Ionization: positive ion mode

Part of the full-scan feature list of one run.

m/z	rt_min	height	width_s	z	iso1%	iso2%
714.667	17.43	1.8e1	5	-	-	-
588.542	17.44	4.0e1	4	-	-	-
629.572	17.44	2.3e1	7	-	-	-
621.618	17.45	3.9e1	3	-	-	-
226.955	17.45	3.1e1	5	-	-	-
684.629	17.45	2.0e1	5	-	-	-
519.462	17.45	1.4e1	6	-	-	-
505.438	17.45	1.0e1	7	-	-	-
676.659	17.45	3.7e1	3	-	-	-
672.634	17.45	3.1e1	10	-	-	-
646.633	17.46	3.8e1	8	-	-	-
567.569	17.46	2.8e1	6	-	-	-
651.673	17.46	2.6e1	5	-	-	-
671.629	17.46	2.6e1	4	-	-	-
657.607	17.46	2.4e1	4	-	-	-
633.606	17.47	3.5e1	3	-	-	-
605.582	17.47	3.3e1	8	-	-	-
666.675	17.47	3.3e1	4	-	-	-
215.137	17.47	1.6e1	5	-	-	-
583.611	17.47	1.5e1	7	-	-	-
507.469	17.47	1.4e1	7	-	-	-
562.544	17.48	3.6e1	10	-	-	-
689.684	17.48	2.8e1	4	-	-	-
551.543	17.48	2.6e1	5	-	-	-
696.668	17.48	2.1e1	4	-	-	-
694.674	17.49	3.6e1	3	-	-	-
559.500	17.49	1.7e1	4	-	-	-
528.549	17.49	1.5e1	4	-	-	-
568.574	17.50	3.8e1	9	-	-	-
562.532	17.50	3.8e1	7	-	-	-
602.569	17.50	3.0e1	6	-	-	-
690.676	17.50	3.4e1	3	-	-	-
704.685	17.50	3.1e1	12	-	-	-
644.604	17.50	2.8e1	6	-	-	-
625.678	17.50	1.2e1	5	-	-	-
624.641	17.51	3.8e1	4	-	-	-
628.575	17.51	3.2e1	8	-	-	-
643.606	17.51	3.1e1	4	-	-	-
574.536	17.51	3.0e1	3	-	-	-
600.541	17.51	2.5e1	5	-	-	-
539.536	17.51	1.6e1	4	-	-	-
391.277	17.51	1.6e1	5	-	-	-
575.407	17.51	1.1e1	3	-	-	-
525.517	17.52	1.6e1	5	-	-	-
685.646	17.52	1.5e1	4	-	-	-
728.682	17.53	2.3e1	3	-	-	-
751.536	17.53	1.2e1	5	-	-	-
182.194	17.54	3.7e1	3	-	-	-
623.624	17.54	3.3e1	13	-	-	-
560.517	17.54	2.9e1	4	-	-	-
551.526	17.54	2.7e1	10	-	-	-
510.496	17.54	2.6e1	4	-	-	-
738.712	17.54	1.9e1	4	-	-	-
555.564	17.54	1.8e1	6	-	-	-
611.638	17.54	1.6e1	5	-	-	-
587.529	17.55	3.2e1	7	-	-	-
549.509	17.55	2.9e1	3	-	-	-
649.625	17.55	2.6e1	2	-	-	-
697.645	17.55	1.9e1	4	-	-	-
698.641	17.55	1.6e1	5	-	-	-
725.704	17.55	1.4e1	5	-	-	-
512.517	17.56	1.8e1	5	-	-	-
563.531	17.56	2.8e1	11	-	-	-
112.090	17.56	2.0e1	7	-	-	-
111.020	17.56	1.1e1	5	-	-	-
616.581	17.57	3.2e1	6	-	-	-
708.699	17.57	3.0e1	6	-	-	-
573.523	17.57	2.5e1	3	-	-	-
537.520	17.57	2.4e1	4	-	-	-
722.683	17.57	2.2e1	6	-	-	-
522.507	17.57	2.2e1	4	-	-	-
714.694	17.57	2.0e1	5	-	-	-
339.339	17.57	1.9e1	5	-	-	-
561.517	17.58	2.1e1	5	-	-	-
102.093	17.58	1.8e1	9	-	-	-
748.734	17.58	1.6e1	4	-	-	-
621.607	17.59	3.4e1	4	-	-	-
145.987	17.59	3.2e1	4	-	-	-
601.537	17.59	2.7e1	2	-	-	-
645.620	17.59	2.2e1	4	-	-	-
147.990	17.59	1.4e1	5	-	-	-
519.467	17.59	1.1e1	5	-	-	-
596.607	17.60	3.9e1	5	-	-	-
413.271	17.60	2.7e1	8	-	-	-
597.517	17.60	1.5e1	4	-	-	-
667.579	17.60	1.1e1	3	-	-	-
531.501	17.60	9.1e0	5	-	-	-
676.674	17.61	3.6e1	6	-	-	-
534.489	17.61	2.4e1	4	-	-	-
595.569	17.61	3.1e1	5	-	-	-
655.611	17.61	2.6e1	5	-	-	-
537.911	17.61	1.8e1	6	-	-	-
764.747	17.61	1.7e1	3	-	-	-
630.601	17.62	3.7e1	3	-	-	-
658.621	17.62	3.0e1	3	-	-	-
643.590	17.62	2.7e1	8	-	-	-
535.492	17.62	2.1e1	6	-	-	-
701.667	17.62	2.1e1	5	-	-	-
443.339	17.62	1.3e1	3	-	-	-
590.552	17.63	3.7e1	3	-	-	-
652.666	17.63	3.6e1	8	-	-	-
684.644	17.63	3.2e1	7	-	-	-
469.922	17.63	3.1e1	4	-	-	-
551.539	17.63	2.7e1	5	-	-	-
617.564	17.63	2.6e1	3	-	-	-
129.992	17.63	2.4e1	4	-	-	-
544.487	17.63	1.3e1	4	-	-	-
586.541	17.64	2.7e1	4	-	-	-
724.678	17.64	2.1e1	6	-	-	-
666.819	17.64	2.0e1	7	-	-	-
974.807	17.64	1.3e1	4	-	-	-
1006.706	17.64	7.1e0	5	-	-	-
659.624	17.65	3.8e1	10	-	-	-
634.883	17.65	3.2e1	6	-	-	-
673.637	17.65	2.9e1	8	-	-	-
641.582	17.65	2.2e1	4	-	-	-
838.839	17.65	2.1e1	6	-	-	-
680.667	17.66	3.4e1	6	-	-	-
802.792	17.66	2.9e1	6	-	-	-
546.496	17.66	2.6e1	13	-	-	-
710.683	17.66	2.5e1	5	-	-	-
669.631	17.66	2.5e1	7	-	-	-
565.547	17.66	2.3e1	5	-	-	-
689.659	17.66	2.3e1	5	-	-	-
748.699	17.66	2.1e1	6	-	-	-
870.788	17.66	1.7e1	5	-	-	-
556.569	17.66	1.3e1	3	-	-	-
663.647	17.66	3.9e1	3	-	-	-
538.525	17.66	3.7e1	6	-	-	-
273.170	17.66	3.4e1	5	-	-	-
770.860	17.66	2.5e1	6	-	-	-
678.656	17.67	3.3e1	3	-	-	-
724.696	17.67	1.8e1	5	-	-	-
547.497	17.67	1.7e1	3	-	-	-
741.657	17.67	9.1e0	6	-	-	-
616.583	17.68	3.7e1	6	-	-	-
553.543	17.68	3.2e1	5	-	-	-
215.124	17.68	1.7e1	6	-	-	-
493.455	17.68	1.3e1	4	-	-	-
688.652	17.69	3.8e1	3	-	-	-
579.564	17.69	3.4e1	5	-	-	-
766.740	17.69	2.8e1	4	-	-	-
656.619	17.69	2.7e1	8	-	-	-
682.644	17.70	3.0e1	6	-	-	-
525.519	17.70	2.2e1	7	-	-	-
673.883	17.70	1.8e1	5	-	-	-
527.516	17.70	1.5e1	5	-	-	-
147.933	17.70	1.2e1	3	-	-	-
649.637	17.71	3.9e1	10	-	-	-
654.628	17.71	3.4e1	4	-	-	-
589.536	17.71	3.1e1	6	-	-	-
693.686	17.71	2.9e1	7	-	-	-
539.526	17.71	2.5e1	5	-	-	-
707.631	17.71	2.5e1	4	-	-	-
541.568	17.71	1.6e1	3	-	-	-
574.536	17.72	3.5e1	10	-	-	-
545.487	17.72	2.2e1	6	-	-	-
530.844	17.72	2.0e1	7	-	-	-
147.994	17.72	1.8e1	3	-	-	-
602.567	17.72	3.3e1	6	-	-	-
609.608	17.72	3.1e1	4	-	-	-
581.585	17.72	2.8e1	6	-	-	-
576.558	17.73	3.8e1	4	-	-	-
736.699	17.73	2.6e1	4	-	-	-
720.713	17.73	2.4e1	4	-	-	-
495.468	17.73	1.1e1	4	-	-	-
524.523	17.74	3.2e1	4	-	-	-
565.542	17.74	3.0e1	3	-	-	-
687.663	17.74	2.7e1	5	-	-	-
102.130	17.74	1.3e1	3	-	-	-
605.565	17.75	3.6e1	4	-	-	-
657.606	17.75	3.4e1	5	-	-	-
758.719	17.75	1.9e1	5	-	-	-
588.551	17.76	3.8e1	4	-	-	-
579.554	17.76	3.3e1	11	-	-	-
658.631	17.76	3.1e1	8	-	-	-
548.519	17.76	3.0e1	6	-	-	-
129.993	17.76	2.5e1	4	-	-	-
521.473	17.76	2.3e1	5	-	-	-
715.672	17.76	1.9e1	6	-	-	-
401.947	17.76	1.9e1	3	-	-	-
782.738	17.76	1.5e1	5	-	-	-
149.031	17.76	1.1e1	3	-	-	-
562.535	17.77	3.8e1	4	-	-	-
510.504	17.77	2.1e1	3	-	-	-
217.111	17.77	2.0e1	3	-	-	-
682.708	17.77	2.0e1	4	-	-	-
229.140	17.77	1.2e1	8	-	-	-
645.612	17.77	3.9e1	7	-	-	-
572.517	17.77	2.8e1	4	-	-	-
553.544	17.77	2.6e1	3	-	-	-
571.495	17.77	2.4e1	4	-	-	-
523.490	17.77	1.9e1	4	-	-	-
680.690	17.78	2.8e1	3	-	-	-
549.516	17.78	2.7e1	10	-	-	-
583.596	17.78	1.6e1	3	-	-	-
158.005	17.83	3.5e1	2	-	-	-
124.959	17.83	2.7e1	6	-	-	-
473.746	17.83	1.9e1	4	-	-	-
387.801	17.84	1.6e1	4	-	-	-
110.519	17.85	2.8e1	5	-	-	-
126.969	17.86	3.2e1	4	-	-	-
520.711	17.86	2.7e1	4	-	-	-
342.816	17.86	2.4e1	4	-	-	-
411.755	17.86	1.4e1	3	-	-	-
253.909	17.87	3.9e1	6	-	-	-
139.470	17.87	1.8e1	4	-	-	-
166.991	17.87	1.8e1	5	-	-	-
425.772	17.88	3.3e1	4	-	-	-
429.724	17.88	1.3e1	3	-	-	-
129.952	17.89	2.0e1	4	-	-	-
117.935	17.89	1.8e1	5	-	-	-
113.019	17.89	1.2e1	6	-	-	-
153.981	17.90	3.0e1	4	-	-	-
370.839	17.90	2.8e1	3	-	-	-
294.863	17.90	2.0e1	5	-	-	-
475.735	17.90	1.2e1	4	-	-	-
274.860	17.91	3.9e1	3	-	-	-
108.021	17.91	6.8e0	6	-	-	-
125.470	17.92	1.4e1	10	-	-	-
321.896	17.92	1.3e1	6	-	-	-
270.889	17.93	3.9e1	8	-	-	-
125.967	17.93	1.7e1	5	-	-	-
153.954	17.93	1.4e1	9	-	-	-
117.943	17.94	3.3e1	4	-	-	-
570.707	17.94	9.1e0	5	-	-	-
143.965	17.94	3.4e1	4	-	-	-
642.650	17.94	1.4e1	4	-	-	-
494.813	17.95	2.8e1	9	-	-	-
153.003	17.95	1.8e1	3	-	-	-
137.993	17.95	1.6e1	4	-	-	-
141.001	17.95	1.6e1	3	-	-	-
148.472	17.95	1.3e1	4	-	-	-
214.898	17.95	9.1e0	5	-	-	-
104.509	17.95	4.1e0	4	-	-	-
144.986	17.96	3.1e1	9	-	-	-
183.982	17.96	2.2e1	6	-	-	-
110.521	17.97	3.6e1	8	-	-	-
256.899	17.97	3.1e1	10	-	-	-
271.892	17.97	2.3e1	6	-	-	-
102.011	17.97	1.3e1	2	-	-	-
512.825	17.98	3.1e1	11	-	-	-
127.457	17.98	1.3e1	9	-	-	-
136.460	17.98	1.2e1	5	-	-	-
180.995	17.99	1.7e1	3	-	-	-
305.904	17.99	2.1e1	6	-	-	-
153.989	18.00	1.7e1	4	-	-	-
410.784	18.00	1.2e1	7	-	-	-
478.739	18.01	1.2e1	5	-	-	-
140.994	18.02	1.6e1	6	-	-	-
291.872	18.02	1.5e1	4	-	-	-
297.888	18.02	1.3e1	5	-	-	-
131.932	18.02	1.2e1	6	-	-	-
511.736	18.02	7.1e0	4	-	-	-
509.737	18.03	2.1e1	4	-	-	-
122.972	18.03	8.1e0	5	-	-	-
108.969	18.03	7.2e0	9	-	-	-
115.967	18.04	3.7e1	7	-	-	-
480.718	18.04	3.4e1	5	-	-	-
276.901	18.04	2.7e1	4	-	-	-
111.523	18.04	1.2e1	6	-	-	-
156.972	18.05	2.7e1	8	-	-	-
305.898	18.05	1.9e1	6	-	-	-
218.869	18.05	1.5e1	7	-	-	-
109.023	18.05	1.2e1	5	-	-	-
187.966	18.06	1.0e1	3	-	-	-
101.513	18.06	6.1e0	5	-	-	-
184.983	18.07	2.2e1	4	-	-	-
464.731	18.07	8.1e0	4	-	-	-
100.940	18.07	6.0e0	3	-	-	-
131.972	18.08	2.4e1	5	-	-	-
185.972	18.08	7.1e0	3	-	-	-
509.729	18.09	3.0e1	4	-	-	-
260.879	18.09	2.2e1	3	-	-	-
146.983	18.09	1.8e1	5	-	-	-
248.869	18.09	1.2e1	4	-	-	-
554.721	18.09	7.1e0	3	-	-	-
263.874	18.10	3.7e1	12	-	-	-
230.889	18.10	1.4e1	5	-	-	-
318.801	18.10	3.0e1	9	-	-	-
264.877	18.10	1.5e1	6	-	-	-
131.978	18.10	1.4e1	4	-	-	-
242.883	18.10	1.1e1	3	-	-	-
105.969	18.10	4.7e0	5	-	-	-
183.992	18.11	1.7e1	4	-	-	-
155.977	18.11	1.1e1	3	-	-	-
304.891	18.13	3.1e1	6	-	-	-
218.874	18.13	1.5e1	5	-	-	-
291.865	18.13	1.2e1	3	-	-	-
412.774	18.13	9.1e0	6	-	-	-
478.684	18.13	5.1e0	4	-	-	-
148.470	18.13	4.1e0	3	-	-	-
244.874	18.14	2.7e1	4	-	-	-
145.936	18.15	2.8e1	4	-	-	-
306.909	18.15	5.1e0	4	-	-	-
100.013	18.16	4.2e0	3	-	-	-
316.801	18.16	4.1e0	4	-	-	-
259.886	18.16	3.5e1	5	-	-	-
275.899	18.16	2.1e1	3	-	-	-
126.957	18.16	1.7e1	5	-	-	-
293.854	18.16	7.4e0	2	-	-	-
716.545	18.16	3.0e0	6	-	-	-
464.730	18.17	9.1e0	5	-	-	-
102.013	18.17	8.7e0	2	-	-	-
242.897	18.17	7.1e0	5	-	-	-
217.862	18.18	1.3e1	7	-	-	-
412.752	18.19	5.1e0	4	-	-	-
288.899	18.20	1.4e1	3	-	-	-
291.861	18.20	1.4e1	5	-	-	-
101.967	18.20	7.1e0	4	-	-	-
241.888	18.21	2.6e1	5	-	-	-
102.095	18.21	4.1e0	3	-	-	-
165.449	18.21	4.1e0	3	-	-	-
112.960	18.21	2.7e1	10	-	-	-
303.891	18.21	1.8e1	3	-	-	-
185.930	18.21	7.1e0	3	-	-	-
302.911	18.21	5.1e0	3	-	-	-
117.936	18.22	2.4e1	5	-	-	-
149.956	18.22	1.0e1	7	-	-	-
579.660	18.22	4.1e0	6	-	-	-
284.945	18.22	3.0e0	3	-	-	-
704.565	18.23	3.0e0	5	-	-	-
133.929	18.23	3.0e0	5	-	-	-
105.969	18.24	6.1e0	3	-	-	-
284.945	18.24	3.0e0	3	-	-	-
199.416	18.24	3.0e0	8	-	-	-
406.798	18.25	9.1e0	3	-	-	-
176.970	18.25	8.1e0	6	-	-	-
163.942	18.25	8.1e0	3	-	-	-
187.962	18.26	7.1e0	6	-	-	-
272.905	18.26	6.1e0	3	-	-	-
100.013	18.26	6.1e0	5	-	-	-
109.019	18.26	4.1e0	7	-	-	-
223.987	18.26	3.0e0	4	-	-	-
263.872	18.27	2.9e1	3	-	-	-
433.756	18.27	2.0e0	6	-	-	-
244.869	18.27	1.6e1	5	-	-	-
129.955	18.27	5.1e0	7	-	-	-
131.938	18.28	4.1e0	8	-	-	-
226.891	18.28	4.1e0	3	-	-	-
483.736	18.28	4.1e0	4	-	-	-
115.963	18.29	1.2e1	3	-	-	-
131.978	18.29	1.0e1	4	-	-	-
137.966	18.30	1.0e1	7	-	-	-
318.795	18.32	1.0e1	5	-	-	-
100.510	18.32	1.0e1	6	-	-	-
131.935	18.32	6.1e0	5	-	-	-
185.930	18.32	4.1e0	4	-	-	-
245.859	18.32	5.1e0	4	-	-	-
149.030	18.32	3.0e0	4	-	-	-
163.962	18.33	6.1e0	4	-	-	-
178.993	18.33	3.0e0	5	-	-	-
141.863	18.34	5.1e0	4	-	-	-
204.977	18.34	2.0e0	3	-	-	-
363.785	18.35	1.5e1	5	-	-	-
149.959	18.35	1.1e1	6	-	-	-
193.924	18.36	1.6e1	3	-	-	-
108.968	18.36	8.1e0	3	-	-	-
467.871	18.36	2.0e0	5	-	-	-
259.887	18.37	1.7e1	4	-	-	-
131.972	18.37	7.1e0	3	-	-	-
242.891	18.38	6.1e0	5	-	-	-
151.944	18.38	4.1e0	4	-	-	-
169.974	18.38	5.1e0	3	-	-	-
361.803	18.38	4.1e0	4	-	-	-
111.971	18.39	2.2e1	4	-	-	-
117.935	18.39	2.0e1	5	-	-	-
139.965	18.40	3.9e1	7	-	-	-
118.947	18.40	2.4e1	6	-	-	-
126.968	18.40	8.1e0	5	-	-	-
236.943	18.40	5.1e0	6	-	-	-
103.960	18.40	3.0e0	4	-	-	-
334.860	18.41	6.1e0	4	-	-	-
100.514	18.41	6.1e0	5	-	-	-
147.976	18.42	2.0e0	6	-	-	-
182.979	18.43	4.0e1	4	-	-	-
277.881	18.43	4.1e0	5	-	-	-
163.938	18.44	1.0e1	5	-	-	-
107.949	18.45	8.9e0	6	-	-	-
270.881	18.45	6.8e0	3	-	-	-
265.871	18.45	5.1e0	9	-	-	-
253.897	18.45	2.0e0	3	-	-	-
408.795	18.46	2.6e1	10	-	-	-
263.867	18.47	2.6e1	7	-	-	-
145.956	18.47	2.5e1	4	-	-	-
146.944	18.48	2.0e1	6	-	-	-
258.894	18.49	3.7e1	7	-	-	-
241.895	18.49	1.3e1	6	-	-	-
156.970	18.50	9.1e0	5	-	-	-
111.519	18.51	2.0e0	4	-	-	-
101.963	18.52	4.1e0	6	-	-	-
154.965	18.53	1.2e1	7	-	-	-
376.799	18.53	5.1e0	4	-	-	-
525.701	18.54	2.0e0	4	-	-	-
111.970	18.55	1.3e1	5	-	-	-
108.962	18.55	4.1e0	4	-	-	-
131.971	18.56	8.1e0	7	-	-	-
412.778	18.56	3.0e0	3	-	-	-
139.967	18.57	3.5e1	22	-	-	-
114.973	18.57	1.8e1	4	-	-	-
